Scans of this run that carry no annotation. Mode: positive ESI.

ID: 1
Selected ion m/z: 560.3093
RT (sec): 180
No., mz, Rel. Int.
1, 560.3083, 100
2, 557.8159, 15
3, 554.9230, 8
4, 523.0991, 7
5, 501.2166, 13
6, 485.2227, 4
7, 484.9611, 7
8, 478.9335, 6
9, 454.9772, 7
10, 449.9827, 7
11, 431.0980, 8
12, 428.2395, 7
13, 425.1929, 7
14, 409.0495, 4
15, 407.0146, 6
16, 405.2172, 7
17, 403.1104, 5
18, 400.9146, 7
19, 396.9816, 7
20, 391.0689, 7
21, 389.2403, 9
22, 387.2154, 15
23, 387.1657, 7
24, 351.1602, 4
25, 347.1852, 7
26, 329.1211, 6
27, 297.1164, 10
28, 269.1355, 5
29, 248.8229, 15
30, 221.1395, 9
31, 195.1171, 8
32, 168.1063, 9
33, 133.0827, 6
34, 132.9874, 12
35, 102.0688, 8
36, 89.0605, 32
//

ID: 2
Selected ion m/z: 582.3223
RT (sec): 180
No., mz, Rel. Int.
1, 582.3193, 100
2, 580.3498, 8
3, 568.1829, 5
4, 557.9636, 6
5, 556.0222, 5
6, 528.8663, 5
7, 506.1217, 5
8, 488.2275, 6
9, 454.8450, 7
10, 449.2206, 6
11, 446.9767, 6
12, 424.0871, 7
13, 422.8823, 7
14, 399.9737, 7
15, 388.2222, 6
16, 355.1337, 5
17, 354.0752, 5
18, 348.8956, 7
19, 347.0261, 6
20, 331.9539, 5
21, 329.0954, 5
22, 320.1800, 7
23, 311.2062, 5
24, 308.1265, 5
25, 299.1416, 5
26, 285.1208, 5
27, 278.8932, 6
28, 268.1136, 7
29, 267.1059, 5
30, 224.0988, 7
31, 217.1034, 5
32, 185.0749, 6
33, 173.1252, 6
34, 166.0902, 11
35, 133.0886, 8
36, 89.0574, 8
//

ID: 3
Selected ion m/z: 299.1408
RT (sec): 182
No., mz, Rel. Int.
1, 299.1378, 100
2, 283.1241, 5
3, 271.1464, 12
4, 271.0409, 5
5, 269.1025, 6
6, 257.1256, 4
7, 253.1812, 5
8, 247.0920, 6
9, 239.1181, 5
10, 227.1210, 7
11, 221.1532, 6
12, 211.0836, 11
13, 181.0845, 5
14, 177.1288, 8
//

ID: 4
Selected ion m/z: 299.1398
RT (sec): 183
No., mz, Rel. Int.
1, 299.1439, 100
2, 266.0891, 7
3, 257.2502, 9
4, 253.1731, 8
5, 253.1027, 9
6, 242.1287, 9
7, 241.1441, 7
8, 240.1203, 12
9, 237.1957, 9
10, 222.0950, 14
11, 215.9755, 5
12, 209.0747, 5
13, 206.0718, 7
14, 187.1110, 11
15, 160.9865, 10
16, 158.0979, 7
17, 105.0706, 6
//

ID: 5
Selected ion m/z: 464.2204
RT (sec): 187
No., mz, Rel. Int.
1, 464.2165, 100
2, 447.2398, 8
3, 430.3151, 4
4, 426.0446, 3
5, 418.2102, 3
6, 406.1844, 4
7, 404.2006, 5
8, 403.9063, 2
9, 395.4625, 3
10, 392.1874, 3
11, 391.1817, 4
12, 390.1292, 3
13, 376.1666, 3
14, 370.0797, 4
15, 341.0613, 2
16, 332.1735, 2
17, 307.1129, 2
18, 301.0449, 3
19, 298.1291, 11
20, 297.9267, 2
21, 297.1222, 27
22, 290.1400, 3
23, 289.2097, 3
24, 289.1602, 5
25, 288.1576, 12
26, 287.1682, 2
27, 286.0463, 3
28, 273.2163, 3
29, 271.1070, 3
30, 253.1994, 3
31, 238.1126, 6
32, 225.1313, 2
33, 211.1276, 3
34, 185.1087, 3
35, 183.0932, 4
36, 169.1043, 5
//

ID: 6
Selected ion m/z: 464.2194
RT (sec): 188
No., mz, Rel. Int.
1, 464.2178, 100
2, 449.1970, 10
3, 436.1496, 7
4, 431.2994, 12
5, 430.2870, 8
6, 423.9221, 7
7, 417.0512, 8
8, 412.2875, 13
9, 406.9368, 7
10, 404.2051, 7
11, 385.4288, 8
12, 376.1631, 8
13, 339.2792, 10
14, 338.2541, 13
15, 337.2616, 13
16, 305.1540, 14
17, 299.1222, 15
18, 298.1243, 7
19, 297.1227, 48
20, 288.1569, 9
21, 287.1515, 11
22, 271.1064, 8
23, 252.2051, 10
24, 247.0991, 9
25, 240.1192, 10
26, 240.0797, 7
27, 239.1134, 11
28, 235.9366, 10
29, 214.1695, 8
30, 195.0236, 12
31, 181.0744, 6
32, 163.1100, 10
33, 161.1335, 11
34, 143.0895, 9
35, 133.1052, 11
36, 126.0226, 8
//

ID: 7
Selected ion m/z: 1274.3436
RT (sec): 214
No., mz, Rel. Int.
1, 1274.3447, 100
2, 1271.2070, 21
3, 1270.1599, 21
4, 1267.7059, 38
5, 1264.2869, 34
6, 1261.8147, 28
7, 1252.4286, 25
8, 1251.4210, 27
9, 1250.4938, 31
10, 1248.9812, 18
11, 1243.3848, 43
12, 1237.8433, 23
13, 1229.8848, 18
14, 1211.8949, 17
15, 1162.9937, 19
16, 1151.2124, 21
17, 1116.8768, 22
18, 1084.5614, 20
19, 1000.3249, 18
20, 938.3857, 18
21, 875.2115, 24
22, 874.4826, 19
23, 746.0891, 20
24, 712.2872, 21
25, 644.3036, 20
26, 358.1746, 47
27, 168.1095, 18
//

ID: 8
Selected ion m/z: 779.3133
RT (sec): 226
No., mz, Rel. Int.
1, 768.4542, 6
2, 763.2931, 6
3, 762.3216, 9
4, 762.2750, 9
5, 761.2807, 12
6, 737.4872, 11
7, 722.9498, 5
8, 714.3595, 7
9, 704.0974, 5
10, 687.6556, 5
11, 681.0501, 7
12, 677.8182, 5
13, 601.2505, 6
14, 600.8748, 9
15, 551.6486, 5
16, 543.2911, 5
17, 481.1801, 5
18, 476.1682, 10
19, 475.1669, 29
20, 464.4997, 8
21, 464.1674, 12
22, 463.1691, 20
23, 442.8048, 5
24, 338.1441, 5
25, 336.9659, 6
26, 315.1363, 6
27, 314.1483, 5
28, 300.1411, 15
29, 299.1401, 100
30, 298.1182, 5
31, 287.1380, 20
32, 260.8630, 6
33, 226.1522, 5
34, 202.8915, 5
35, 189.0349, 10
36, 129.1106, 9
//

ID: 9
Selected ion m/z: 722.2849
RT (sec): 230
No., mz, Rel. Int.
1, 719.4393, 3
2, 719.0535, 3
3, 705.2860, 8
4, 704.2719, 33
5, 679.2527, 3
6, 677.1880, 3
7, 645.1121, 3
8, 569.0690, 4
9, 515.2925, 3
10, 492.9880, 3
11, 466.2073, 3
12, 436.1531, 10
13, 420.1358, 9
14, 419.1464, 17
15, 418.1440, 37
16, 406.1423, 13
17, 377.0419, 3
18, 375.1514, 3
19, 374.1432, 6
20, 350.0608, 3
21, 349.1791, 2
22, 344.2438, 4
23, 315.1334, 4
24, 300.1438, 22
25, 299.1366, 100
26, 298.6794, 3
27, 298.1299, 2
28, 297.1234, 6
29, 288.1379, 5
30, 287.1391, 6
31, 286.1316, 3
32, 251.1608, 3
33, 227.1165, 3
34, 225.1084, 3
35, 181.0767, 5
36, 143.0560, 3
//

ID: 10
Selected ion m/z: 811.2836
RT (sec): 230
No., mz, Rel. Int.
1, 796.2692, 9
2, 794.2961, 9
3, 772.8806, 8
4, 767.2189, 9
5, 766.7288, 18
6, 742.8759, 8
7, 720.9938, 8
8, 706.9275, 7
9, 678.1299, 9
10, 640.5371, 8
11, 626.9279, 11
12, 585.2712, 75
13, 584.2615, 100
14, 584.1896, 13
15, 561.2932, 9
16, 543.3144, 8
17, 530.7712, 8
18, 507.1389, 18
19, 373.2083, 12
20, 343.2182, 10
21, 341.1016, 8
22, 331.1066, 10
23, 317.0881, 12
24, 300.1411, 9
25, 299.1366, 58
26, 287.1429, 8
27, 286.1284, 22
28, 273.1276, 7
29, 272.8557, 9
30, 263.1660, 8
31, 260.9636, 10
32, 240.0476, 8
33, 227.1167, 9
34, 213.1055, 8
35, 136.0807, 10
36, 120.0869, 10
//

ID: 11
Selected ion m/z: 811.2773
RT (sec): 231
No., mz, Rel. Int.
1, 791.8019, 5
2, 751.3491, 9
3, 666.5916, 8
4, 639.2840, 5
5, 637.1781, 4
6, 630.4979, 8
7, 622.0151, 5
8, 601.7941, 6
9, 585.2623, 29
10, 584.2621, 100
11, 576.9983, 5
12, 564.9894, 6
13, 559.2280, 5
14, 549.3641, 6
15, 541.2706, 7
16, 534.8178, 6
17, 526.1481, 6
18, 522.1906, 8
19, 507.1387, 13
20, 497.1290, 5
21, 495.1314, 20
22, 466.6664, 5
23, 429.7548, 5
24, 389.1385, 4
25, 317.1001, 5
26, 314.1047, 4
27, 301.1424, 6
28, 300.1435, 5
29, 299.1355, 53
30, 286.1279, 22
31, 239.1223, 6
32, 199.0616, 6
33, 189.0944, 7
34, 136.0772, 4
35, 127.0891, 5
36, 83.0215, 5
//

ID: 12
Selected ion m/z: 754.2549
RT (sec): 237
No., mz, Rel. Int.
1, 754.2580, 6
2, 751.1857, 2
3, 738.2425, 2
4, 737.2457, 8
5, 736.2504, 15
6, 683.3162, 2
7, 664.6746, 2
8, 587.2630, 3
9, 586.2715, 12
10, 585.2670, 50
11, 584.2620, 100
12, 469.1271, 6
13, 468.1254, 20
14, 462.2012, 2
15, 452.1212, 6
16, 451.1168, 5
17, 450.1172, 31
18, 440.1091, 2
19, 439.1265, 2
20, 393.1443, 2
21, 363.0830, 2
22, 317.0958, 3
23, 300.1812, 3
24, 300.1432, 11
25, 299.1411, 94
26, 286.1319, 21
27, 284.1115, 3
28, 265.1674, 2
29, 263.2000, 2
30, 227.1195, 3
31, 226.1122, 3
32, 225.0909, 2
33, 211.0864, 2
34, 197.0806, 2
35, 196.9201, 2
36, 135.0029, 3
//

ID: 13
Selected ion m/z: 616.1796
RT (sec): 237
No., mz, Rel. Int.
1, 616.1767, 100
2, 614.1841, 17
3, 600.2626, 8
4, 595.4814, 6
5, 594.3315, 7
6, 573.1815, 6
7, 572.2375, 5
8, 571.9984, 5
9, 558.0146, 11
10, 557.1652, 15
11, 556.2184, 6
12, 556.0677, 5
13, 540.0148, 6
14, 498.1446, 8
15, 475.9938, 6
16, 468.1870, 5
17, 467.1767, 5
18, 457.9771, 6
19, 413.9739, 7
20, 392.8799, 5
21, 379.0074, 5
22, 351.8051, 5
23, 331.1642, 5
24, 326.1382, 5
25, 325.2932, 8
26, 324.9140, 6
27, 313.1534, 11
28, 267.9369, 5
29, 255.0027, 5
30, 227.9279, 7
31, 208.9690, 4
32, 191.1486, 6
33, 146.1032, 6
34, 137.0038, 6
35, 133.0956, 7
36, 82.9473, 5
//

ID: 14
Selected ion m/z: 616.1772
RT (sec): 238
No., mz, Rel. Int.
1, 616.1758, 100
2, 614.4036, 4
3, 614.1830, 5
4, 613.3250, 3
5, 613.2817, 5
6, 595.2511, 3
7, 558.1736, 5
8, 558.0504, 3
9, 557.1672, 31
10, 540.9656, 3
11, 523.2935, 3
12, 503.9681, 4
13, 500.1675, 3
14, 499.1510, 4
15, 498.1565, 4
16, 496.6783, 3
17, 495.1262, 3
18, 467.0678, 3
19, 423.7887, 5
20, 422.8624, 3
21, 413.9781, 4
22, 404.9828, 4
23, 391.9780, 3
24, 368.9244, 3
25, 363.1584, 4
26, 340.8186, 3
27, 335.2173, 3
28, 331.1459, 3
29, 309.9492, 3
30, 299.1523, 3
31, 291.0680, 3
32, 267.9402, 5
33, 247.9330, 3
34, 233.0055, 3
35, 232.9244, 5
36, 206.9693, 3
//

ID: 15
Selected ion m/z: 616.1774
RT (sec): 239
No., mz, Rel. Int.
1, 616.1761, 100
2, 614.1777, 7
3, 613.2662, 4
4, 564.1257, 3
5, 559.1833, 6
6, 558.1761, 5
7, 558.0151, 4
8, 557.1655, 19
9, 543.1841, 3
10, 513.0105, 3
11, 501.1555, 3
12, 499.1631, 4
13, 498.1570, 6
14, 493.3165, 3
15, 492.1413, 3
16, 477.9867, 4
17, 475.3236, 6
18, 445.2241, 3
19, 441.9174, 3
20, 393.9615, 3
21, 359.2016, 4
22, 332.9364, 4
23, 328.1964, 3
24, 323.6788, 3
25, 314.8732, 4
26, 313.1193, 3
27, 289.9391, 3
28, 274.9339, 4
29, 269.9344, 6
30, 269.2287, 3
31, 253.1310, 3
32, 248.9865, 4
33, 248.9093, 3
34, 243.0519, 3
35, 225.1029, 3
36, 123.0769, 3
//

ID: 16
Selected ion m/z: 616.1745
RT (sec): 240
No., mz, Rel. Int.
1, 616.1747, 100
2, 614.1836, 4
3, 570.1767, 4
4, 558.1573, 8
5, 558.0167, 4
6, 557.1616, 24
7, 557.0695, 5
8, 555.0736, 4
9, 551.0044, 5
10, 542.6600, 4
11, 538.0897, 4
12, 533.9896, 5
13, 520.2143, 5
14, 515.2598, 5
15, 497.1461, 7
16, 479.1999, 4
17, 475.9919, 7
18, 468.1068, 4
19, 434.8606, 4
20, 425.1225, 4
21, 400.8646, 5
22, 393.9645, 8
23, 381.0544, 5
24, 351.9615, 6
25, 344.2480, 6
26, 306.1190, 4
27, 289.9403, 5
28, 281.9579, 6
29, 268.9149, 5
30, 267.9306, 4
31, 243.9400, 3
32, 230.9257, 7
33, 227.9270, 4
34, 226.9793, 4
35, 225.9375, 4
36, 167.9352, 4
//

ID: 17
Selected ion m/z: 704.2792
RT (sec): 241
No., mz, Rel. Int.
1, 701.1760, 4
2, 678.1423, 4
3, 661.9883, 3
4, 654.0593, 3
5, 649.4890, 4
6, 645.0082, 13
7, 644.1697, 4
8, 644.0045, 100
9, 631.0328, 6
10, 627.4092, 5
11, 625.2836, 3
12, 616.9935, 10
13, 603.0284, 8
14, 584.7556, 6
15, 583.2183, 7
16, 582.0983, 5
17, 572.2071, 6
18, 544.8597, 4
19, 503.1267, 7
20, 495.9083, 4
21, 491.8028, 6
22, 457.3351, 7
23, 446.8022, 5
24, 429.9378, 4
25, 420.1259, 4
26, 419.1484, 14
27, 418.1413, 24
28, 410.8575, 5
29, 380.2764, 5
30, 365.2799, 6
31, 339.1178, 4
32, 321.9592, 6
33, 314.9216, 4
34, 313.1064, 6
35, 299.1413, 38
36, 288.8062, 4
//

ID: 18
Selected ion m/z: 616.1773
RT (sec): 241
No., mz, Rel. Int.
1, 616.1793, 100
2, 613.2870, 6
3, 572.2149, 5
4, 558.1663, 9
5, 557.1597, 21
6, 557.0343, 5
7, 556.9586, 6
8, 555.1683, 5
9, 546.8591, 5
10, 535.2400, 5
11, 519.9890, 5
12, 503.1075, 7
13, 498.1541, 15
14, 490.1976, 6
15, 488.7377, 5
16, 475.9914, 8
17, 475.1904, 5
18, 468.7404, 5
19, 467.2419, 6
20, 455.9872, 13
21, 453.9103, 5
22, 441.3270, 5
23, 353.9594, 6
24, 349.9664, 9
25, 331.9547, 11
26, 309.9497, 11
27, 299.1474, 5
28, 295.1787, 6
29, 289.9430, 10
30, 288.9299, 5
31, 269.9364, 7
32, 229.9207, 5
33, 227.9872, 6
34, 227.9218, 4
35, 186.9630, 4
36, 142.9406, 6
//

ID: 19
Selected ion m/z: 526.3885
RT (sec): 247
No., mz, Rel. Int.
1, 526.3910, 100
2, 524.3375, 14
3, 523.3120, 7
4, 509.0217, 10
5, 507.2312, 8
6, 494.2690, 5
7, 484.9778, 6
8, 479.2468, 6
9, 461.1235, 11
10, 459.1263, 8
11, 453.3460, 9
12, 429.9213, 7
13, 427.8345, 6
14, 425.3276, 7
15, 408.8994, 5
16, 402.3059, 11
17, 393.1222, 8
18, 388.8725, 12
19, 384.9150, 10
20, 383.2617, 9
21, 370.2544, 20
22, 339.2166, 7
23, 333.1951, 7
24, 333.1503, 12
25, 303.1961, 10
26, 288.8736, 9
27, 277.2117, 8
28, 267.1311, 7
29, 257.1555, 10
30, 251.0106, 7
31, 240.0674, 10
32, 237.0931, 6
33, 217.0320, 8
34, 193.1272, 10
35, 133.0887, 11
36, 95.0872, 12
//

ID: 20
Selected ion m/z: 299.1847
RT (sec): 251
No., mz, Rel. Int.
1, 299.1849, 100
2, 297.2120, 4
3, 285.1380, 4
4, 282.2698, 10
5, 281.1305, 2
6, 271.1475, 2
7, 266.1312, 2
8, 262.9158, 5
9, 254.1783, 5
10, 253.1777, 3
11, 239.0873, 5
12, 204.0439, 3
13, 198.0809, 4
14, 195.1346, 4
15, 165.0623, 3
//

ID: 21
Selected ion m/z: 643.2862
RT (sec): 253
No., mz, Rel. Int.
1, 643.2837, 100
2, 622.3156, 4
3, 603.2357, 5
4, 600.9781, 4
5, 587.3305, 4
6, 585.6818, 3
7, 581.1954, 5
8, 578.0853, 3
9, 561.2360, 3
10, 530.2568, 8
11, 521.1537, 5
12, 516.8902, 4
13, 515.2029, 5
14, 486.5108, 5
15, 481.2416, 5
16, 480.1953, 5
17, 470.8925, 7
18, 466.9312, 5
19, 465.2191, 3
20, 464.2237, 7
21, 463.2168, 18
22, 401.2668, 10
23, 385.2668, 6
24, 362.2747, 11
25, 357.0465, 5
26, 337.0915, 4
27, 334.1369, 5
28, 299.1307, 8
29, 283.0227, 16
30, 269.2418, 6
31, 215.1485, 3
32, 204.0551, 6
33, 203.0537, 3
34, 161.1318, 6
35, 145.1005, 5
36, 117.1009, 5
//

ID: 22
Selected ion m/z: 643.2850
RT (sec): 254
No., mz, Rel. Int.
1, 643.2869, 100
2, 641.3221, 13
3, 641.2659, 10
4, 640.2875, 8
5, 639.4278, 7
6, 623.0692, 8
7, 622.0472, 7
8, 588.2150, 9
9, 561.6035, 12
10, 523.2457, 8
11, 509.9995, 11
12, 501.1631, 8
13, 499.2225, 7
14, 487.2180, 9
15, 484.1962, 12
16, 482.2603, 21
17, 481.2257, 7
18, 475.1010, 9
19, 472.9679, 9
20, 463.2252, 30
21, 461.2094, 5
22, 449.3052, 7
23, 431.2127, 6
24, 385.2705, 23
25, 383.2556, 7
26, 361.2729, 11
27, 339.2767, 10
28, 338.2418, 6
29, 301.1742, 10
30, 298.0254, 8
31, 284.0192, 10
32, 283.0214, 25
33, 228.1457, 8
34, 133.0615, 9
35, 97.0612, 9
36, 93.0724, 16
//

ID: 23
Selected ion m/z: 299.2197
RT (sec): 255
No., mz, Rel. Int.
1, 299.2204, 100
2, 287.0001, 9
3, 283.1287, 12
4, 280.2298, 8
5, 274.9774, 6
6, 273.9790, 6
7, 270.8578, 6
8, 263.1961, 11
9, 263.1674, 5
10, 253.1757, 5
11, 247.1255, 10
12, 239.2351, 7
13, 203.9944, 9
14, 121.1041, 7
//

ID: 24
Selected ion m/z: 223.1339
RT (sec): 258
No., mz, Rel. Int.
1, 223.1367, 100
2, 199.9983, 9
3, 193.1241, 10
4, 191.1141, 11
5, 181.9536, 5
6, 167.0695, 19
7, 166.0722, 14
8, 153.0531, 7
9, 143.1062, 9
10, 137.0614, 8
11, 131.0881, 12
12, 123.0450, 11
13, 83.0182, 9
14, 81.0720, 10
//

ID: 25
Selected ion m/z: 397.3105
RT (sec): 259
No., mz, Rel. Int.
1, 395.2909, 75
2, 395.2367, 49
3, 390.7812, 29
4, 384.1471, 32
5, 383.6911, 43
6, 380.3101, 51
7, 379.3169, 38
8, 357.2859, 79
9, 345.2674, 54
10, 343.2990, 44
11, 290.1730, 37
12, 281.1106, 33
13, 267.2154, 52
14, 266.1023, 52
15, 261.1022, 25
16, 253.1639, 30
17, 249.1791, 100
18, 247.1460, 37
19, 241.1921, 43
20, 241.0384, 37
21, 233.0589, 48
22, 231.2086, 49
23, 221.1936, 52
24, 218.9213, 27
25, 213.1620, 52
26, 173.1341, 40
27, 169.1271, 73
28, 163.1111, 33
29, 160.0863, 60
30, 157.1001, 35
31, 147.1139, 37
32, 146.1059, 62
33, 123.1204, 46
34, 119.0854, 92
35, 82.0748, 44
36, 81.0730, 94
//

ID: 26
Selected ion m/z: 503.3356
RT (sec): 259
No., mz, Rel. Int.
1, 503.3377, 100
2, 501.3160, 10
3, 501.2864, 8
4, 486.2786, 7
5, 484.2893, 8
6, 459.1150, 6
7, 446.9996, 10
8, 445.2017, 18
9, 443.3218, 6
10, 441.2283, 10
11, 439.2234, 7
12, 435.9954, 9
13, 427.2935, 12
14, 425.3200, 6
15, 403.2460, 8
16, 391.1794, 9
17, 367.1941, 7
18, 364.2962, 7
19, 363.2901, 9
20, 361.2783, 18
21, 352.2829, 11
22, 342.1878, 5
23, 341.7544, 5
24, 339.9795, 6
25, 338.8854, 15
26, 333.9550, 6
27, 331.2880, 9
28, 309.1751, 14
29, 294.9304, 8
30, 287.1140, 7
31, 246.2260, 8
32, 235.1332, 10
33, 229.1985, 13
34, 219.0414, 7
35, 132.9954, 10
//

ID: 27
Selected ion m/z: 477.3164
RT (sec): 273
No., mz, Rel. Int.
1, 477.3164, 100
2, 475.3325, 9
3, 475.3009, 5
4, 461.2020, 9
5, 444.3284, 8
6, 443.3259, 14
7, 420.2018, 18
8, 413.2132, 7
9, 401.2635, 12
10, 400.1617, 7
11, 378.8970, 8
12, 377.2841, 8
13, 372.9092, 7
14, 333.1835, 6
15, 319.2169, 7
16, 306.2335, 9
17, 299.1827, 8
18, 299.1237, 8
19, 277.7995, 5
20, 271.1706, 8
21, 245.2279, 10
22, 245.1467, 13
23, 232.0723, 10
24, 221.1512, 11
25, 199.1917, 15
26, 196.0891, 13
27, 195.9853, 12
28, 187.1472, 10
29, 179.1432, 9
30, 142.9666, 9
31, 141.0965, 7
32, 111.0827, 13
33, 85.1033, 10
//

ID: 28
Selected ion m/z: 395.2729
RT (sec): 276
No., mz, Rel. Int.
1, 395.2760, 100
2, 393.3025, 7
3, 393.2371, 7
4, 393.1912, 4
5, 385.7377, 5
6, 380.3258, 5
7, 379.3059, 11
8, 377.3053, 11
9, 372.0334, 7
10, 359.2756, 4
11, 357.2029, 14
12, 343.2569, 7
13, 317.3239, 7
14, 305.2297, 6
15, 287.1168, 5
16, 247.0873, 8
17, 223.0136, 7
18, 183.0762, 8
19, 182.9307, 5
20, 162.0540, 8
21, 122.0593, 6
//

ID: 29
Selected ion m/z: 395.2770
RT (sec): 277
No., mz, Rel. Int.
1, 395.2749, 100
2, 393.3009, 7
3, 393.2336, 5
4, 380.3137, 7
5, 377.2975, 6
6, 369.9238, 12
7, 357.2017, 6
8, 354.9703, 5
9, 337.0905, 7
10, 335.0605, 6
11, 333.2612, 4
12, 330.2649, 7
13, 311.1861, 7
14, 260.8329, 5
15, 227.1784, 7
16, 206.0350, 7
17, 140.0081, 4
18, 135.1190, 7
19, 127.0695, 6
//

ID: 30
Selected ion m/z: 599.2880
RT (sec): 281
No., mz, Rel. Int.
1, 597.3740, 5
2, 565.3264, 5
3, 559.3566, 3
4, 558.0141, 4
5, 511.2174, 4
6, 501.2654, 4
7, 485.0863, 4
8, 482.9193, 3
9, 461.0716, 3
10, 445.2092, 4
11, 429.2523, 4
12, 403.2281, 5
13, 356.8412, 4
14, 352.2723, 5
15, 343.3145, 3
16, 341.3053, 6
17, 339.2211, 3
18, 335.0641, 4
19, 320.1664, 5
20, 318.2639, 4
21, 315.1625, 13
22, 314.1544, 23
23, 313.1566, 100
24, 313.1173, 5
25, 313.0934, 4
26, 301.1432, 5
27, 287.1383, 4
28, 275.1472, 5
29, 271.1367, 4
30, 253.1358, 3
31, 249.0628, 4
32, 236.1087, 4
33, 222.0999, 4
34, 155.0073, 4
35, 135.1167, 4
36, 126.0195, 3
//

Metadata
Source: Homo sapiens
MS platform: maXis
Preparation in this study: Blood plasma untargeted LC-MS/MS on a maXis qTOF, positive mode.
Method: LC-MS/MS positive mode maXis
Material: blood plasma
Treatment: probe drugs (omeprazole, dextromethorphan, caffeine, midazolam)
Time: 480 min after dosing
Clinical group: after antibiotics
Dataset: INN - Drug Metabolism Blood
Keywords: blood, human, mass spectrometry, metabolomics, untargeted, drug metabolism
